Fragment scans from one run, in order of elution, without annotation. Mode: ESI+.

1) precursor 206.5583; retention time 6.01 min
56.968 5
77.040 7
95.050 21
105.035 100
105.069 3
106.038 6
147.985 4
150.985 8
160.994 20
168.995 5
179.002 36
197.014 75
198.014 3
202.016 6

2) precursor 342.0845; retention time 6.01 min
77.040 3
95.051 6
105.035 100
106.036 4
132.978 1
149.060 51
150.063 5
150.985 13
151.987 2
163.076 33
164.079 3
168.996 6
176.999 5
194.977 4
195.011 8
212.986 11
213.989 2
220.991 3
230.996 5
232.994 2
239.001 20
240.004 2
257.013 2
265.010 5
281.033 1
283.028 17
284.029 2
285.026 1

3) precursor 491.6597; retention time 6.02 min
105.035 37
106.038 3
149.061 58
150.064 7
160.992 1
179.003 4
197.013 6
215.024 10
249.045 1
267.056 6
273.080 3
285.067 8
286.068 1
334.099 100
335.102 11
336.096 2
345.067 3
371.083 12
372.087 2
389.093 8
390.097 2
475.110 27
476.113 7
477.115 2

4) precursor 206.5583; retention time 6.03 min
56.969 4
77.041 18
95.050 19
105.035 100
106.039 4
147.982 4
150.986 15
160.991 21
161.993 4
168.996 10
178.980 5
179.002 38
180.009 6
197.013 94
198.015 4

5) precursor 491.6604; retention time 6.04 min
105.035 40
106.038 3
149.061 64
150.064 6
160.991 1
179.003 3
197.013 6
215.024 11
249.045 1
267.056 5
273.079 3
285.066 9
286.069 1
334.099 100
335.102 12
336.096 2
345.068 3
371.083 12
372.086 2
389.094 9
390.096 2
475.110 27
476.113 8
477.115 2

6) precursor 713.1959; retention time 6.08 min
149.061 6
179.003 1
197.012 2
215.025 3
267.055 3
269.037 1
285.066 5
337.108 10
338.111 3
371.085 7
372.088 2
373.224 1
389.096 4
391.093 1
399.078 100
400.083 23
401.080 4
403.072 1
407.054 1
413.116 1
417.087 78
418.092 14
419.089 3
469.051 2
619.227 2

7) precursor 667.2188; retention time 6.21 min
233.078 9
337.107 100
338.111 30
339.109 4
351.129 6
353.096 11
355.216 17
355.284 3
371.216 6
373.229 77
374.231 11
391.237 23
392.239 6
525.188 3
622.031 10
630.249 3

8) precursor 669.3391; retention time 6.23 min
149.059 3
233.083 3
247.085 6
337.033 4
337.106 100
338.110 21
353.083 5
355.216 22
356.220 5
371.090 3
371.212 6
372.217 3
373.228 95
374.233 26
391.240 35
392.234 5
393.251 3
622.030 11
667.321 4
669.342 14

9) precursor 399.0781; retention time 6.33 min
105.035 47
133.970 28
149.014 18
149.061 100
150.064 13
160.992 16
179.003 49
197.013 56
215.024 99
216.029 15
267.059 20
285.065 17
389.095 12
399.081 32

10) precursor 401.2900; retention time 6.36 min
105.036 14
149.061 30
163.076 8
179.003 7
197.015 14
215.025 19
267.058 5
285.072 7
345.147 4
371.082 5
389.088 4
399.081 7
399.308 13
401.290 100

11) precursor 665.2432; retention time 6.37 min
149.058 2
285.067 2
337.039 3
337.107 74
337.278 2
338.111 12
339.114 3
351.073 3
351.123 100
352.126 19
353.130 3
365.140 2
385.193 2
622.032 2
663.416 2

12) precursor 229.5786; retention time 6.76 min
77.038 5
95.052 9
105.035 72
160.993 15
179.002 36
197.014 63
198.017 5
199.028 4
215.025 100

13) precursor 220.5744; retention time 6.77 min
77.039 12
95.051 27
105.035 89
150.983 13
160.991 18
179.003 43
197.015 56
198.015 8
215.025 100
216.028 10
219.023 5

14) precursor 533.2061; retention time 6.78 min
105.035 50
106.039 6
149.061 34
163.077 100
164.080 15
179.003 7
197.012 9
209.064 4
215.024 14
240.094 6
301.112 19
319.051 5
351.150 4
362.132 72
363.133 7
381.103 12
399.114 31
400.124 10
419.119 8
503.088 5
503.142 56
504.147 23
505.142 4
521.156 15
522.150 8
531.348 5

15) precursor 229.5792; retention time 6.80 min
77.039 8
95.050 13
105.035 60
106.040 7
131.005 4
160.993 20
165.022 4
179.004 27
197.013 55
198.022 4
211.031 4
215.024 100
216.028 5

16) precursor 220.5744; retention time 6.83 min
95.049 7
105.035 83
150.985 6
160.992 16
168.996 8
179.005 37
197.013 45
198.020 5
215.024 100
216.027 11

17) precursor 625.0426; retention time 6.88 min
393.973 2
413.980 1
415.975 1
455.990 2
475.998 2
477.993 4
540.010 10
541.014 1
558.021 4
622.035 100
623.037 18
625.042 3

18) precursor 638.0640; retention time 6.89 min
89.061 48
102.068 18
121.066 27
124.080 17
133.087 100
144.077 53
147.081 17
165.090 15
166.092 63
177.114 78
178.120 23
188.107 15
210.116 19
221.142 14
232.135 14
242.288 20
247.207 46
248.215 16
291.234 34
337.109 47
337.208 57
407.207 41
451.236 33
495.265 23
539.293 24
595.346 16
635.447 14
636.381 25

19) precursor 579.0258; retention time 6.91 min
89.061 56
102.069 13
121.065 14
133.087 100
144.078 32
147.081 23
165.091 14
166.093 35
177.113 53
188.104 26
221.142 22
247.207 44
291.235 30
337.104 23
366.141 18
407.206 51
451.230 33
495.259 41
539.288 13
569.323 14

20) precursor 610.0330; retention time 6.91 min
89.062 9
121.064 4
124.084 2
133.086 17
135.082 3
144.078 7
166.093 3
177.113 10
188.103 3
221.141 3
247.206 11
254.145 2
277.099 3
291.235 5
292.241 3
337.105 4
363.179 4
407.207 8
451.237 7
452.234 3
495.259 5
554.641 3
566.001 4
569.323 3
608.026 28
608.360 19
610.031 100

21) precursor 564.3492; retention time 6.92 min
89.061 74
102.069 21
121.066 43
124.083 16
133.087 100
144.078 44
147.081 24
149.097 14
166.091 29
177.110 56
188.104 17
221.142 28
247.207 57
251.081 14
291.235 34
363.179 14
407.207 31
451.233 55
452.237 22
495.260 49
539.290 16
561.400 40

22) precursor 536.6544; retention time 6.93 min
73.031 5
89.061 22
121.066 13
131.072 6
133.086 23
144.076 6
147.082 5
165.091 8
166.092 8
177.113 17
247.207 7
291.232 7
331.174 6
407.206 18
408.209 6
451.235 17
452.239 6
495.263 8
534.648 95
534.982 83
536.654 100

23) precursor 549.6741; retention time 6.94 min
89.061 41
121.066 32
133.087 38
144.079 26
147.082 13
166.091 21
177.113 34
221.139 11
233.078 10
247.207 36
251.086 9
291.237 16
337.108 100
337.208 20
338.112 24
407.207 28
408.214 12
451.236 22
452.239 12
495.262 21
539.285 9

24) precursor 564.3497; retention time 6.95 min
89.061 72
102.070 25
121.065 43
124.082 23
133.087 100
135.081 20
144.078 59
147.082 20
149.062 19
166.087 24
177.112 61
221.137 22
247.209 53
291.234 19
363.179 20
407.206 46
451.240 57
495.264 27
561.403 95
562.408 61

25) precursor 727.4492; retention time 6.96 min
85.104 1
87.047 1
89.062 6
102.069 1
121.066 2
124.082 1
133.087 11
144.078 3
147.082 1
155.102 1
165.093 2
166.092 3
177.114 5
188.104 2
210.118 1
221.143 1
247.207 6
248.211 1
291.235 5
292.240 1
407.206 2
451.235 2
452.238 1
495.261 2
724.438 5
724.940 5
725.443 3
727.445 100

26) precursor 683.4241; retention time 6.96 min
85.105 1
89.061 4
102.070 2
121.066 3
124.082 2
133.088 8
144.078 3
147.081 1
165.093 1
166.092 2
177.115 4
221.140 1
247.209 5
248.211 1
291.235 4
292.238 1
337.108 6
338.112 5
365.140 10
366.144 11
367.148 2
407.210 2
451.237 2
495.265 2
680.407 6
680.913 6
681.418 3
683.419 100

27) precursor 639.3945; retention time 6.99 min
85.102 1
89.062 4
102.069 1
121.067 3
124.083 1
133.087 8
135.082 1
144.079 2
146.096 1
147.081 1
149.097 1
165.093 2
166.091 2
177.114 3
188.105 1
210.120 1
221.142 1
247.208 5
248.210 1
291.235 3
363.180 1
407.208 2
451.233 2
495.263 1
636.384 9
636.885 6
637.382 3
639.391 100

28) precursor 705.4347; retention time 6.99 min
85.104 1
89.062 5
102.070 1
121.066 2
124.082 2
133.088 10
144.078 4
147.080 2
149.096 1
165.094 2
166.092 2
177.114 4
184.074 1
188.105 3
221.141 1
247.206 5
291.233 3
365.140 17
366.146 3
407.064 6
407.210 3
409.057 1
451.233 3
495.261 2
702.420 5
702.923 4
703.424 2
705.432 100

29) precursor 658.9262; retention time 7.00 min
85.104 16
87.046 15
89.062 51
102.069 11
121.067 19
124.083 16
131.071 7
133.087 100
144.078 27
147.081 14
149.097 10
155.101 12
165.093 20
166.091 20
177.114 43
188.106 21
210.121 8
221.141 12
247.208 66
248.210 8
291.235 39
292.241 9
337.108 8
363.184 12
407.209 23
451.235 25
495.261 13
496.270 9

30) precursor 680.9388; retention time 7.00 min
85.102 1
87.044 1
89.061 4
121.066 2
124.082 2
131.072 1
133.088 9
144.079 4
146.095 1
147.081 2
155.099 1
166.092 2
177.114 6
188.104 2
221.141 1
243.102 1
247.209 5
248.211 2
291.234 5
337.108 53
338.113 9
339.114 1
365.140 100
366.143 24
367.148 4
407.205 2
451.237 3
625.361 1

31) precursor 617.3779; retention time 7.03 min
89.062 4
121.065 3
133.087 5
147.083 2
177.114 3
247.208 4
289.943 2
291.232 3
291.941 2
331.954 3
333.951 2
337.108 2
351.964 2
393.974 9
407.204 2
413.980 6
415.974 6
451.237 2
455.992 8
457.982 3
475.997 9
477.994 17
540.010 44
558.021 15
614.366 9
614.871 7
615.373 3
617.377 100

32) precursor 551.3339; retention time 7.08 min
89.060 7
121.066 4
133.088 6
144.078 6
149.060 3
166.095 3
177.111 5
197.015 3
242.289 2
247.207 2
337.107 7
338.109 10
407.059 5
407.210 3
419.126 3
451.231 4
548.330 12
548.829 8
549.327 6
551.337 100

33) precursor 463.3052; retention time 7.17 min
105.030 2
133.089 3
337.110 4
337.167 3
397.175 2
415.188 14
416.189 4
433.198 21
434.204 3
435.193 3
451.206 16
452.207 2
453.206 2
463.306 100

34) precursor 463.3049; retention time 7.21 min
133.088 7
177.125 4
215.026 7
391.093 5
397.172 4
415.184 18
416.188 7
419.216 4
433.195 41
434.197 8
451.203 11
453.203 4
463.305 100

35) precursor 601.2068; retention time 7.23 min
89.061 2
105.035 1
133.087 4
149.060 2
177.112 1
215.023 1
233.080 19
234.083 3
261.108 2
267.060 1
285.069 1
337.106 1
365.141 4
381.099 19
382.101 5
383.099 1
407.058 4
409.060 1
415.261 1
421.133 1
479.169 14
480.173 4
481.172 1
599.358 2
601.207 100

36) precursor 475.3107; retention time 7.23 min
89.061 6
163.071 5
177.113 7
215.024 4
433.190 4
451.208 5
472.304 18
472.796 15
473.348 43
475.311 100

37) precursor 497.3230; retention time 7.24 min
89.059 7
133.087 11
177.115 4
415.183 5
433.193 6
451.202 4
494.311 9
494.571 4
494.817 10
495.314 7
497.323 100

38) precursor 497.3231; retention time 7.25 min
89.062 9
133.088 6
144.078 3
177.112 5
197.011 3
415.184 4
433.194 10
451.201 3
494.319 10
494.525 3
494.572 5
494.814 10
495.318 5
495.570 3
497.322 100

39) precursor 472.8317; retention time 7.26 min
85.103 53
89.062 100
133.088 83
215.025 57
285.069 56
334.099 50
337.104 80
433.196 81

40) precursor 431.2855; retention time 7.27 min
105.035 6
133.085 5
149.061 6
197.012 4
251.083 4
267.062 5
277.096 5
285.068 4
406.760 4
407.063 4
428.271 18
428.777 14
429.321 100
431.285 37

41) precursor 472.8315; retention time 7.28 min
89.063 100
133.086 93
149.062 46
177.111 75
277.102 49
415.180 52
449.169 58
450.289 59
471.214 49

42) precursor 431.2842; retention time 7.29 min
89.061 6
133.085 6
145.103 6
149.059 9
197.014 6
205.092 6
215.024 5
285.064 5
407.064 13
428.277 28
428.777 25
429.278 14
429.321 100
431.281 34

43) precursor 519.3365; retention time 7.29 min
89.062 5
133.087 8
144.078 5
215.025 3
221.143 3
333.189 6
431.167 3
449.163 3
494.307 3
516.332 11
516.831 10
517.377 40
519.337 100

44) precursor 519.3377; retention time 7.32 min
89.061 2
102.071 2
105.033 3
133.086 6
177.111 2
277.101 2
333.185 2
449.173 2
516.328 10
516.828 8
517.372 11
519.336 100

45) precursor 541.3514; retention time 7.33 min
85.106 2
89.061 3
133.087 4
144.078 4
166.092 2
177.113 3
197.017 2
337.107 3
407.055 2
415.182 2
419.221 2
538.301 2
538.342 9
538.843 8
539.342 5
541.350 100

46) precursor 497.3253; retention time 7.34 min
89.062 6
105.034 3
133.086 9
134.091 2
144.079 3
177.112 5
251.081 3
289.164 2
333.194 3
494.314 14
494.564 4
494.817 11
495.321 5
495.572 3
497.324 100

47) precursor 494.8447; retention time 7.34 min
71.086 21
87.047 28
89.062 87
105.036 30
133.085 100
149.061 33
166.091 22
177.113 58
251.082 21
377.219 23
409.051 21
472.291 24
492.802 22

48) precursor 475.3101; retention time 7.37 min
89.061 3
133.086 7
144.078 3
149.062 3
177.113 3
251.086 2
318.206 3
333.187 3
377.211 2
472.301 19
472.803 14
473.346 46
475.310 100

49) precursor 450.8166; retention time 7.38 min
89.062 98
105.035 42
124.081 37
133.088 71
149.063 34
160.991 36
163.026 32
197.013 53
215.021 75
227.105 33
251.081 51
277.095 69
289.163 43
333.181 31
337.107 63
385.308 35
407.060 100
408.064 36
409.058 34
428.280 63

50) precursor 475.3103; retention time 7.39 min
89.061 7
102.072 3
105.036 4
133.087 8
219.007 4
251.081 3
333.188 5
337.104 3
434.081 3
450.282 3
472.300 19
472.804 21
473.349 33
475.311 100

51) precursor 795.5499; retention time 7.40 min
133.087 1
795.549 100

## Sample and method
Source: Homo sapiens
Acquired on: maXis
Preparation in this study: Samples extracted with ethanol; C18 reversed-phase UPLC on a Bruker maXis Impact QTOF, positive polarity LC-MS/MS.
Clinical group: healthy late preterm infant
Method: C18 RP-UPLC maXis Impact positive mode
Material: feces
Keywords: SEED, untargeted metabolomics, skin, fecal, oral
